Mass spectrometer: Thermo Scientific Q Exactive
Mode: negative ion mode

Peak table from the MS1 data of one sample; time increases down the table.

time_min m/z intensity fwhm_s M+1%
2.99 354.134 2.4e5 3 -
2.99 181.077 2.4e5 5 -
2.99 331.176 2.2e5 5 -
2.99 369.228 2.1e5 4 -
2.99 345.087 1.9e5 11 -
2.99 332.150 1.8e5 2 -
2.99 361.181 1.7e5 3 -
2.99 437.267 1.6e5 4 -
2.99 241.030 1.5e5 6 -
2.99 378.085 1.4e5 6 -
2.99 935.545 1.3e5 3 -
2.99 315.181 1.3e5 4 -
2.99 243.046 1.2e5 5 -
3.00 568.267 8.1e5 5 34
3.00 478.294 6.9e5 5 31
3.00 663.291 4.4e5 4 42
3.00 524.657 3.6e5 6 53
3.00 633.304 3.5e5 6 -
3.00 525.302 3.4e5 5 -
3.00 463.289 2.9e5 6 -
3.00 697.356 2.8e5 4 -
3.00 584.355 2.8e5 5 33
3.00 319.176 2.7e5 5 -
3.00 540.330 1.7e5 5 -
3.00 506.324 1.6e5 5 -
3.00 481.235 1.4e5 5 -
3.00 162.023 1.4e5 7 -
3.00 951.543 1.4e5 3 -
3.00 335.163 1.3e5 5 -
3.00 377.218 1.3e5 2 -
3.00 949.527 1.3e5 5 -
3.00 385.223 1.3e5 4 -
3.00 405.204 1.2e5 4 -
3.00 680.414 1.2e5 4 -
3.00 598.372 1.2e5 4 -
3.00 643.288 9.2e5 5 35
3.00 305.160 7.0e5 5 15
3.00 604.319 6.8e5 5 -
3.00 75.008 6.6e5 40 -
3.00 528.308 6.3e5 5 39
3.00 174.056 5.6e5 5 -
3.00 620.334 5.2e5 4 -
3.00 317.161 5.1e5 6 -
3.00 172.098 4.2e5 5 -
3.00 645.304 4.0e5 4 33
3.00 433.235 3.8e5 5 25
3.00 568.362 3.7e5 4 36
3.00 426.196 3.6e5 4 -
3.00 634.317 3.4e5 5 36
3.00 606.312 3.1e5 4 36
3.00 608.299 3.1e5 5 -
3.00 167.061 2.9e5 4 -
3.00 597.305 2.8e5 4 41
3.00 513.664 2.8e5 5 -
3.00 428.211 2.6e5 4 -
3.00 409.236 2.6e5 4 -
3.00 474.147 2.5e5 3 -
3.00 684.402 2.2e5 4 -
3.00 606.284 2.2e5 4 -
3.00 457.236 2.2e5 5 -
3.00 656.370 2.2e5 5 -
3.00 933.532 2.1e5 3 -
3.00 435.251 2.0e5 4 -
3.00 618.340 1.9e5 3 -
3.00 273.171 1.7e5 5 -
3.00 409.188 1.7e5 4 -
3.00 515.680 1.5e5 6 -
3.00 228.160 1.3e5 4 -
3.00 383.208 1.3e5 5 -
3.00 391.212 1.3e5 5 -
3.00 444.206 1.1e5 4 -
3.00 505.313 1.1e5 5 -
3.00 585.303 1.1e5 3 -
3.01 289.101 8.3e5 6 -
3.01 377.081 7.5e5 5 -
3.01 508.340 5.9e5 6 28
3.01 544.317 5.3e5 5 28
3.01 571.288 4.5e5 4 39
3.01 525.664 4.4e5 6 61
3.01 496.268 2.8e5 5 -
3.01 537.664 2.6e5 6 53
3.01 440.162 2.3e5 4 -
3.01 323.107 2.1e5 5 -
3.01 466.293 2.1e5 4 -
3.01 488.091 2.0e5 5 -
3.01 482.258 1.5e5 5 -
3.01 341.197 1.3e5 5 -
3.01 685.275 1.3e5 4 -
3.01 309.101 1.2e5 7 -
3.01 271.191 1.2e5 3 -
3.01 430.226 1.2e5 3 -
3.01 632.300 9.5e5 6 -
3.01 498.263 8.5e5 6 -
3.01 159.056 7.0e5 5 -
3.01 173.004 6.6e5 27 -
3.01 544.268 5.7e5 5 30
3.01 485.091 4.2e5 4 -
3.01 178.051 3.8e5 5 -
3.01 576.286 3.6e5 5 -
3.01 175.001 2.8e5 46 -
3.01 501.665 2.7e5 6 -
3.01 522.252 1.8e5 5 -
3.01 552.308 1.6e5 5 -
3.01 709.276 1.6e5 4 -
3.01 460.269 1.5e5 4 -
3.01 190.051 1.5e5 5 -
3.01 630.335 1.5e5 3 -
3.01 180.078 1.4e5 17 -
3.01 636.331 1.3e5 6 -
3.02 132.868 5.2e5 5 -
3.02 255.114 5.1e5 6 21
3.02 504.309 3.6e5 5 -
3.02 285.126 2.7e5 4 -
3.02 605.323 2.4e5 5 -
3.02 315.145 2.1e5 5 -
3.02 454.111 1.9e5 4 -
3.02 351.102 1.8e5 5 -
3.02 229.134 1.4e5 4 -
3.02 136.863 1.3e5 4 -
3.02 214.988 1.3e5 18 -
3.02 817.534 1.3e5 7 -
3.02 134.865 2.8e5 5 -
3.02 546.314 2.1e5 4 -
3.02 87.027 1.7e5 5 -
3.02 572.348 1.4e5 5 -
3.02 338.012 1.4e5 5 -
3.02 578.749 1.3e5 2 -
3.02 530.693 1.2e5 4 -
3.02 294.032 1.2e5 4 -
3.03 96.970 4.3e5 35 -
3.03 303.146 3.1e5 10 -
3.03 308.116 2.1e5 5 -
3.03 261.055 2.0e5 10 -
3.03 290.105 1.6e5 5 -
3.03 103.040 1.6e5 19 -
3.03 502.166 1.4e5 6 -
3.03 515.102 6.9e5 8 23
3.03 840.530 1.4e5 9 -
3.03 411.983 1.3e5 5 -
3.03 496.247 1.2e5 4 -
3.04 258.055 4.0e5 7 -
3.04 125.946 2.9e5 11 -
3.04 499.266 2.4e5 7 -
3.04 462.989 2.3e5 9 -
3.04 514.673 2.3e5 5 -
3.04 166.018 2.2e5 6 -
3.04 224.067 6.6e5 18 -
3.04 518.101 4.3e5 16 -
3.04 502.273 2.6e5 7 35
3.04 816.531 2.6e5 9 -
3.04 464.986 1.5e5 10 -
3.04 305.056 1.3e5 32 -
3.05 73.029 8.8e5 65 -
3.05 356.983 2.8e5 7 -
3.05 231.077 2.5e5 7 -
3.05 398.104 2.3e5 8 -
3.05 409.986 2.1e5 6 -
3.05 330.481 2.0e5 10 -
3.05 123.902 2.0e5 26 -
3.05 328.484 1.8e5 12 -
3.05 98.967 1.8e5 37 -
3.05 131.035 1.8e5 16 -
3.05 358.980 1.5e5 5 -
3.05 177.040 1.4e5 12 -
3.05 153.981 1.1e5 10 -
3.06 87.972 8.5e5 10 -
3.06 197.973 7.6e5 30 -
3.06 89.969 5.8e5 11 -
3.06 144.970 5.0e5 15 -
3.06 248.979 4.4e5 12 -
3.06 99.009 3.2e5 9 -
3.06 123.949 3.0e5 9 -
3.06 354.985 2.9e5 7 -
3.06 246.982 2.9e5 12 -
3.06 299.985 2.8e5 8 -
3.06 250.976 2.7e5 8 -
3.06 329.483 2.2e5 9 -
3.06 199.970 1.8e5 18 -
3.06 305.976 1.8e5 8 -
3.06 124.991 1.8e5 7 -
3.06 407.989 1.8e5 6 -
3.06 357.981 1.7e5 5 -
3.06 460.992 1.6e5 9 -
3.06 108.920 1.5e5 11 -
3.06 106.923 1.5e5 10 -
3.06 301.982 5.1e5 8 -
3.06 303.979 4.1e5 8 -
3.06 355.984 1.9e5 7 -
3.06 300.067 1.3e5 9 -
3.07 135.894 2.2e5 23 -
3.07 271.041 1.3e5 7 -
3.07 371.104 1.5e5 19 -
3.07 331.480 1.2e5 8 -
3.09 220.971 1.3e5 17 -
3.13 210.931 6.5e5 15 -
3.14 99.009 2.2e5 22 -
3.15 172.958 1.7e5 18 -
3.16 209.934 1.6e5 13 -
3.17 286.912 2.1e5 14 -
3.18 130.087 2.2e5 38 -
